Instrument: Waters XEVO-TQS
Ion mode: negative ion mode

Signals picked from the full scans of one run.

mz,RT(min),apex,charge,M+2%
203.582,5.11,1.5e7,-,-
203.774,5.38,1.6e7,-,-
203.966,5.38,1.6e7,-,-
203.518,5.42,1.4e7,-,-
216.771,5.55,1.5e7,-,-
216.642,5.60,1.5e7,-,-
217.091,5.68,1.4e7,-,-
204.095,6.26,1.5e7,-,-
205.951,6.30,1.5e7,-,-
203.710,6.39,1.5e7,-,-
204.030,6.39,1.5e7,-,-
205.695,6.39,1.5e7,-,-
205.887,6.43,1.7e7,-,-
203.902,6.43,1.6e7,-,-
203.838,6.43,1.6e7,-,-
205.759,6.43,1.6e7,-,-
205.823,6.43,1.6e7,-,-
203.646,6.43,1.6e7,-,-
206.015,6.43,1.6e7,-,-
253.326,6.56,2.5e7,-,-
253.069,6.61,6.3e7,-,-
252.877,6.61,6.1e7,-,-
253.005,6.61,6.0e7,-,-
252.941,6.61,5.9e7,-,-
252.813,6.61,5.8e7,-,-
252.749,6.61,5.6e7,-,-
252.685,6.61,5.4e7,-,-
253.133,6.61,5.3e7,-,-
252.621,6.61,5.3e7,-,-
253.197,6.61,4.9e7,-,-
252.557,6.61,4.4e7,-,-
252.493,6.61,4.1e7,-,-
253.261,6.61,3.4e7,-,-
252.429,6.61,2.8e7,-,-
252.365,6.61,1.5e7,-,-
214.850,6.65,1.4e7,-,-
115.040,6.74,1.2e8,-,-
114.848,6.74,1.1e8,-,-
114.912,6.74,1.1e8,-,-
114.976,6.74,1.1e8,-,-
